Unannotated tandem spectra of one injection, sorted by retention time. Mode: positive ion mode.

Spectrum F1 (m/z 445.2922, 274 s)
363.220 ... 111; 333.220 ... 140; 283.162 ... 111; 268.186 ... 137; 245.191 ... 113; 241.107 ... 278;
207.101 ... 198; 203.069 ... 152; 193.090 ... 132; 185.043 ... 290; 174.085 ... 130; 167.035 ... 397;
139.035 ... 254; 137.132 ... 261; 125.024 ... 999; 121.101 ... 251; 109.103 ... 157; 109.060 ... 125;
95.086 ... 366; 93.070 ... 216; 81.068 ... 518; 79.051 ... 177

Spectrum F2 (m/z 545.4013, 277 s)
545.405 ... 999; 533.100 ... 10; 528.497 ... 10; 510.464 ... 7; 468.356 ... 7; 441.230 ... 7;
367.223 ... 7; 349.179 ... 8; 311.996 ... 12; 285.103 ... 7; 284.930 ... 7; 281.145 ... 7;
253.067 ... 10; 238.219 ... 7; 234.168 ... 8; 229.077 ... 9; 190.171 ... 8; 168.992 ... 7;
149.136 ... 8; 119.088 ... 45; 109.103 ... 17; 107.081 ... 11

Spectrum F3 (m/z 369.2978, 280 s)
369.298 ... 999; 329.051 ... 11; 295.150 ... 35; 289.933 ... 27; 272.115 ... 17; 253.830 ... 30;
220.883 ... 21; 200.075 ... 27; 194.986 ... 20; 187.099 ... 18; 185.131 ... 29; 169.051 ... 49;
132.053 ... 26; 121.070 ... 22; 73.027 ... 35

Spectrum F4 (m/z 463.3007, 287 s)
463.304 ... 999; 431.246 ... 11; 425.971 ... 10; 395.151 ... 10; 359.020 ... 9; 352.188 ... 15;
351.179 ... 101; 338.219 ... 18; 310.324 ... 11; 292.838 ... 13; 272.888 ... 9; 244.988 ... 15;
221.047 ... 13; 211.172 ... 9; 176.991 ... 14; 175.148 ... 30; 169.150 ... 11; 155.944 ... 10;
150.107 ... 18; 149.132 ... 13; 131.087 ... 10; 95.084 ... 21

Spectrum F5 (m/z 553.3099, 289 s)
477.315 ... 25; 476.297 ... 69; 475.296 ... 258; 420.236 ... 46; 419.235 ... 618; 370.262 ... 25;
364.173 ... 142; 363.173 ... 999; 363.120 ... 60; 307.111 ... 515; 299.059 ... 29; 285.015 ... 26;
252.051 ... 71; 251.048 ... 841; 226.149 ... 24; 225.045 ... 35; 208.959 ... 28; 147.116 ... 28;
91.054 ... 52; 83.087 ... 26; 79.020 ... 52; 73.046 ... 25

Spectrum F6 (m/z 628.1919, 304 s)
429.091 ... 99; 372.100 ... 147; 371.103 ... 511; 359.028 ... 225; 357.070 ... 120; 356.072 ... 215;
355.071 ... 913; 303.018 ... 90; 301.056 ... 102; 300.066 ... 187; 299.062 ... 999; 297.081 ... 117;
285.010 ... 627; 283.029 ... 126; 281.051 ... 157; 226.044 ... 139; 225.043 ... 807; 223.064 ... 503;
167.055 ... 241; 149.046 ... 95; 91.057 ... 375; 73.046 ... 272

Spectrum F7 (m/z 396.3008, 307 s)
396.302 ... 144; 259.243 ... 62; 192.119 ... 84; 191.107 ... 62; 189.091 ... 130; 177.090 ... 429;
175.076 ... 297; 163.148 ... 69; 163.075 ... 126; 161.057 ... 71; 149.059 ... 71; 138.065 ... 119;
137.060 ... 999; 136.052 ... 193; 121.102 ... 161; 121.063 ... 91; 109.064 ... 104; 107.085 ... 114;
95.087 ... 76; 93.072 ... 126; 81.069 ... 213; 79.051 ... 63

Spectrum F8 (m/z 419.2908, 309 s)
419.285 ... 999; 377.223 ... 28; 375.180 ... 51; 349.207 ... 63; 299.007 ... 30; 286.816 ... 58;
283.238 ... 26; 191.067 ... 83; 186.099 ... 62; 184.887 ... 38; 169.034 ... 45; 158.032 ... 61;
145.099 ... 36; 132.959 ... 37

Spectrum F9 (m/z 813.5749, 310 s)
552.335 ... 26; 420.291 ... 31; 419.290 ... 227; 418.285 ... 999; 158.035 ... 64

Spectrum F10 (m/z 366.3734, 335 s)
366.373 ... 999; 363.258 ... 27; 360.807 ... 32; 349.225 ... 42; 302.876 ... 35; 287.273 ... 20;
285.296 ... 151; 284.296 ... 945; 261.012 ... 40; 241.019 ... 21; 220.055 ... 50; 213.042 ... 40;
184.886 ... 40; 152.946 ... 28; 116.112 ... 69; 116.052 ... 41; 103.096 ... 65; 102.091 ... 68;
88.074 ... 204; 86.096 ... 75; 75.056 ... 31

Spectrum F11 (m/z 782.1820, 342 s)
782.192 ... 999; 768.266 ... 11; 765.453 ... 13; 740.077 ... 17; 404.762 ... 9; 372.099 ... 11;
359.065 ... 18; 358.063 ... 21; 357.068 ... 11; 351.259 ... 9; 305.022 ... 10; 303.052 ... 12;
301.055 ... 18; 292.803 ... 9; 289.010 ... 9; 287.012 ... 26; 284.811 ... 13; 227.064 ... 22;
207.031 ... 9; 198.060 ... 11; 132.989 ... 9; 104.109 ... 9

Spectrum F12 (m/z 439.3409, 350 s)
439.342 ... 832; 371.271 ... 74; 303.218 ... 110; 247.157 ... 55; 235.154 ... 44; 233.140 ... 33;
219.122 ... 92; 217.141 ... 80; 205.106 ... 73; 201.112 ... 20; 191.089 ... 62; 190.126 ... 40;
180.098 ... 317; 179.090 ... 999; 178.081 ... 79; 177.080 ... 34; 137.133 ... 23; 136.074 ... 40;
135.065 ... 100; 109.101 ... 32; 95.085 ... 20; 81.069 ... 29

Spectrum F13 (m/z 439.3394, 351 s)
439.341 ... 999; 383.288 ... 54; 371.160 ... 47; 303.213 ... 81; 271.916 ... 41; 259.162 ... 38;
257.152 ... 37; 247.157 ... 38; 219.121 ... 184; 217.140 ... 82; 205.098 ... 56; 204.097 ... 40;
193.098 ... 41; 191.093 ... 121; 190.120 ... 69; 189.116 ... 50; 188.106 ... 48; 180.098 ... 567;
179.090 ... 884; 178.082 ... 97; 135.070 ... 164; 95.083 ... 49

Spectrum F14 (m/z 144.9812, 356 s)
131.962 ... 218; 131.939 ... 49; 122.968 ... 136; 121.966 ... 999; 91.071 ... 114

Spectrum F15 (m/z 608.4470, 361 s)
608.452 ... 999; 424.298 ... 19; 423.297 ... 50; 408.309 ... 48; 407.299 ... 40; 406.296 ... 151;
252.157 ... 81; 241.159 ... 26; 240.157 ... 66; 237.166 ... 123; 236.163 ... 844; 222.144 ... 19;
207.134 ... 33

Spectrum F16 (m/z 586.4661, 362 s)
586.470 ... 999; 475.346 ... 107; 474.346 ... 316; 414.323 ... 391; 402.323 ... 199; 384.311 ... 120;
362.214 ... 117; 302.197 ... 250; 274.205 ... 82; 272.185 ... 84; 250.094 ... 62; 214.180 ... 72;
200.165 ... 122; 190.072 ... 274; 178.070 ... 83; 160.059 ... 301; 142.049 ... 470; 118.049 ... 91;
102.054 ... 75; 100.038 ... 364; 88.038 ... 149; 71.086 ... 65

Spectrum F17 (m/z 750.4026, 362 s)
712.387 ... 40; 711.385 ... 282; 710.385 ... 349; 709.383 ... 999; 695.352 ... 40; 694.358 ... 45;
693.353 ... 132; 387.208 ... 23; 331.148 ... 24

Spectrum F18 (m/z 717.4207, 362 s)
717.431 ... 639; 499.297 ... 26; 498.285 ... 269; 497.283 ... 999; 442.225 ... 20; 441.217 ... 79;
267.190 ... 21; 193.162 ... 66; 163.009 ... 22; 151.114 ... 94; 137.098 ... 22

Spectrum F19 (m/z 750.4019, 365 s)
712.381 ... 31; 711.385 ... 323; 710.388 ... 378; 709.383 ... 999; 695.355 ... 42; 694.358 ... 64;
693.352 ... 150; 487.184 ... 25; 387.209 ... 40; 333.068 ... 32; 331.147 ... 30

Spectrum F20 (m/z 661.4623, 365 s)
661.468 ... 999; 602.412 ... 7; 552.343 ... 9; 551.347 ... 8; 550.343 ... 40; 549.343 ... 119;
479.381 ... 12; 478.380 ... 6; 461.361 ... 7; 449.016 ... 9; 439.215 ... 6; 438.224 ... 10;
437.221 ... 24; 419.205 ... 26; 325.090 ... 21; 307.229 ... 8; 295.235 ... 13; 292.226 ... 7;
291.240 ... 30; 267.248 ... 7; 236.158 ... 11; 225.073 ... 6

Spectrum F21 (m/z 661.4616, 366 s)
661.469 ... 999; 551.344 ... 8; 550.348 ... 32; 549.341 ... 156; 549.163 ... 6; 438.198 ... 5;
437.217 ... 56; 437.161 ... 7; 419.197 ... 12; 383.149 ... 7; 326.092 ... 5; 325.087 ... 7;
295.246 ... 8; 163.000 ... 6; 80.947 ... 11

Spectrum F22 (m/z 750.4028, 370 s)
711.387 ... 372; 710.387 ... 390; 709.385 ... 999; 695.358 ... 40; 694.354 ... 84; 693.352 ... 125;
505.195 ... 29; 487.188 ... 34; 387.210 ... 21

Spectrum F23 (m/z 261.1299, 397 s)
261.132 ... 999; 237.991 ... 45; 233.899 ... 35; 228.898 ... 89; 215.865 ... 34; 210.877 ... 38;
203.102 ... 49; 199.135 ... 49; 194.008 ... 91; 189.005 ... 119; 180.990 ... 57; 178.002 ... 41;
173.000 ... 43; 170.996 ... 113; 156.960 ... 37; 154.951 ... 48; 154.917 ... 47; 143.086 ... 61;
133.072 ... 44; 116.969 ... 31; 79.023 ... 63; 74.932 ... 42

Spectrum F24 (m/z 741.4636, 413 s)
685.439 ... 58; 665.458 ... 56; 664.460 ... 304; 663.455 ... 999; 609.395 ... 28; 608.399 ... 176;
607.393 ... 667; 607.311 ... 26; 552.331 ... 118; 551.328 ... 472; 497.272 ... 31; 496.271 ... 226;
495.268 ... 786; 440.209 ... 133; 439.203 ... 545; 384.143 ... 68; 383.142 ... 340; 327.077 ... 150;
307.109 ... 48; 251.045 ... 48; 147.117 ... 30

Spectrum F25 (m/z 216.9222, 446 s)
148.983 ... 278; 123.963 ... 453; 90.977 ... 813; 80.945 ... 999

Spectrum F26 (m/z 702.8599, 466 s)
430.915 ... 239; 362.925 ... 347; 294.941 ... 118; 226.951 ... 999; 158.964 ... 528; 90.976 ... 373

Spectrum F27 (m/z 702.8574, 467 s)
498.903 ... 46; 430.914 ... 257; 363.933 ... 22; 362.926 ... 305; 362.879 ... 23; 294.941 ... 136;
227.956 ... 22; 226.951 ... 999; 158.965 ... 708; 90.976 ... 531

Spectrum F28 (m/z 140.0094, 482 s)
128.953 ... 50; 125.974 ... 189; 124.963 ... 181; 119.014 ... 153; 119.000 ... 70; 118.014 ... 69;
117.012 ... 54; 116.977 ... 89; 116.007 ... 49; 115.019 ... 73; 111.029 ... 82; 109.022 ... 105;
104.970 ... 74; 99.002 ... 999; 97.008 ... 404; 87.999 ... 83; 80.991 ... 464; 79.018 ... 85;
78.998 ... 67; 78.957 ... 45; 76.964 ... 79

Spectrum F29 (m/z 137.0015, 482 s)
125.011 ... 101; 116.997 ... 43; 116.006 ... 232; 108.014 ... 25; 107.987 ... 54; 107.002 ... 53;
104.015 ... 621; 102.953 ... 27; 99.005 ... 53; 97.004 ... 106; 95.999 ... 804; 95.009 ... 999;
87.997 ... 55; 86.992 ... 945; 86.003 ... 341; 80.010 ... 36; 78.015 ... 53; 77.988 ... 287;
76.998 ... 29

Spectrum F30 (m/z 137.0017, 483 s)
125.012 ... 22; 116.006 ... 223; 113.968 ... 23; 108.012 ... 119; 107.989 ... 48; 104.013 ... 480;
102.951 ... 50; 98.000 ... 25; 97.003 ... 105; 96.988 ... 28; 96.000 ... 860; 95.056 ... 22;
95.009 ... 999; 90.948 ... 32; 87.993 ... 37; 86.993 ... 962; 86.003 ... 347; 79.019 ... 30;
78.947 ... 30; 77.987 ... 292; 76.997 ... 126; 71.008 ... 25

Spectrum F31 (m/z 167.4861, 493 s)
152.968 ... 714; 152.931 ... 104; 150.950 ... 188; 134.956 ... 999; 134.921 ... 319; 123.992 ... 277;
123.004 ... 115; 120.942 ... 131; 116.909 ... 317; 111.004 ... 161; 109.007 ... 209; 108.017 ... 361;
101.998 ... 548; 100.990 ... 196; 100.001 ... 615; 95.011 ... 115; 90.947 ... 101; 88.967 ... 94;
88.011 ... 112; 87.020 ... 163; 79.018 ... 121; 72.936 ... 126

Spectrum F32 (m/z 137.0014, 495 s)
120.961 ... 65; 116.007 ... 80; 110.956 ... 34; 108.996 ... 35; 108.010 ... 35; 106.926 ... 32;
104.015 ... 332; 97.004 ... 70; 96.000 ... 856; 95.980 ... 127; 95.100 ... 35; 95.009 ... 999;
91.953 ... 28; 90.946 ... 64; 86.993 ... 711; 86.005 ... 192; 79.024 ... 42; 78.998 ... 36;
77.988 ... 39; 77.002 ... 41; 74.076 ... 29; 74.048 ... 36

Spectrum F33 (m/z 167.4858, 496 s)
152.967 ... 999; 152.931 ... 299; 150.951 ... 523; 138.994 ... 249; 138.950 ... 278; 138.017 ... 205;
134.957 ... 991; 134.918 ... 439; 120.940 ... 229; 116.910 ... 336; 111.006 ... 298; 109.005 ... 411;
108.016 ... 699; 102.970 ... 156; 101.999 ... 858; 100.001 ... 977; 97.007 ... 158; 91.987 ... 134;
90.948 ... 243; 79.021 ... 267; 74.953 ... 255; 72.937 ... 155

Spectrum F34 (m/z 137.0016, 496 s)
116.006 ... 209; 111.903 ... 33; 105.899 ... 29; 104.911 ... 34; 104.014 ... 484; 102.949 ... 83;
100.937 ... 40; 99.992 ... 51; 96.996 ... 41; 95.999 ... 999; 95.009 ... 745; 90.949 ... 41;
89.942 ... 57; 87.991 ... 200; 86.992 ... 708; 86.001 ... 229; 79.021 ... 90; 77.985 ... 307

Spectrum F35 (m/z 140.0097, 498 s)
126.981 ... 128; 125.960 ... 273; 124.966 ... 715; 124.026 ... 103; 122.966 ... 179; 121.991 ... 179;
119.013 ... 206; 117.012 ... 304; 111.994 ... 106; 110.008 ... 416; 109.976 ... 110; 99.002 ... 638;
97.007 ... 999; 96.989 ... 151; 95.011 ... 166; 94.970 ... 186; 88.993 ... 131; 87.990 ... 107;
81.016 ... 108; 80.944 ... 266; 78.998 ... 414; 69.986 ... 135

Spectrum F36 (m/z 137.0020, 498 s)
131.979 ... 35; 119.900 ... 64; 118.942 ... 44; 113.019 ... 49; 109.987 ... 42; 107.990 ... 31;
105.005 ... 58; 104.092 ... 43; 104.013 ... 600; 97.005 ... 35; 96.000 ... 999; 95.008 ... 799;
94.857 ... 38; 87.994 ... 171; 86.993 ... 713; 86.003 ... 91; 80.011 ... 106; 78.968 ... 33;
77.987 ... 313; 74.975 ... 55; 70.960 ... 56

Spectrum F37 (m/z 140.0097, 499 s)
125.974 ... 52; 124.960 ... 90; 119.018 ... 55; 118.992 ... 34; 118.014 ... 47; 117.014 ... 36;
115.020 ... 69; 110.010 ... 254; 108.999 ... 54; 108.973 ... 81; 106.947 ... 30; 103.949 ... 33;
101.992 ... 188; 99.002 ... 227; 97.007 ... 999; 91.990 ... 50; 90.967 ... 49; 88.992 ... 43;
80.991 ... 95; 80.970 ... 40; 79.022 ... 69; 78.994 ... 72

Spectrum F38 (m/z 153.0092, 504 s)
142.019 ... 50; 141.988 ... 43; 141.015 ... 157; 140.983 ... 102; 139.000 ... 87; 135.926 ... 44;
123.007 ... 130; 122.968 ... 57; 118.019 ... 74; 115.020 ... 99; 110.018 ... 91; 108.957 ... 59;
106.974 ... 68; 101.015 ... 150; 97.007 ... 999; 90.947 ... 171; 88.988 ... 57; 87.904 ... 90;
85.913 ... 47; 79.023 ... 44; 78.995 ... 259; 72.935 ... 96

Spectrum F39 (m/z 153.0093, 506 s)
141.989 ... 124; 141.016 ... 195; 140.980 ... 153; 139.006 ... 76; 123.977 ... 107; 123.010 ... 200;
122.970 ... 180; 120.939 ... 56; 110.019 ... 147; 109.012 ... 212; 108.990 ... 117; 106.971 ... 142;
104.993 ... 152; 101.012 ... 206; 100.941 ... 103; 97.008 ... 999; 90.981 ... 55; 90.944 ... 88;
87.903 ... 62; 79.019 ... 64; 78.996 ... 251; 72.938 ... 67

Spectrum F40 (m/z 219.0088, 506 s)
219.006 ... 115; 201.000 ... 47; 161.005 ... 29; 159.962 ... 27; 159.008 ... 999; 158.956 ... 53;
157.012 ... 51; 152.968 ... 39; 143.984 ... 286; 142.981 ... 54; 141.988 ... 52; 140.996 ... 213;
137.939 ... 54; 134.958 ... 27; 125.974 ... 46; 122.985 ... 57; 120.994 ... 34; 107.964 ... 37;
99.005 ... 32; 97.009 ... 66; 79.053 ... 40; 72.935 ... 80

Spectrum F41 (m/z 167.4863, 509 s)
152.967 ... 408; 152.927 ... 236; 138.993 ... 367; 138.020 ... 166; 134.957 ... 739; 134.920 ... 168;
123.989 ... 203; 121.987 ... 159; 120.979 ... 177; 116.966 ... 169; 116.909 ... 194; 109.005 ... 562;
108.015 ... 461; 101.997 ... 687; 100.000 ... 999; 97.008 ... 610; 95.009 ... 162; 92.996 ... 149;
90.947 ... 408; 79.020 ... 310; 73.934 ... 179; 70.957 ... 167

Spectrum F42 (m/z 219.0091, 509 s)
219.010 ... 209; 168.947 ... 54; 165.007 ... 32; 160.007 ... 39; 159.008 ... 999; 158.954 ... 93;
156.963 ... 28; 153.971 ... 30; 152.967 ... 126; 152.852 ... 36; 145.972 ... 52; 143.983 ... 286;
143.932 ... 51; 140.996 ... 361; 134.981 ... 29; 134.956 ... 131; 125.976 ... 45; 99.001 ... 134;
97.010 ... 98; 92.976 ... 52; 79.022 ... 77; 78.998 ... 147

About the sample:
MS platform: Maxis II HD Bruker q-TOF
Preparation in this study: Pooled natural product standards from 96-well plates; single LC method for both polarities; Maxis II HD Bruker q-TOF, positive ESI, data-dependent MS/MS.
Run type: standard
Data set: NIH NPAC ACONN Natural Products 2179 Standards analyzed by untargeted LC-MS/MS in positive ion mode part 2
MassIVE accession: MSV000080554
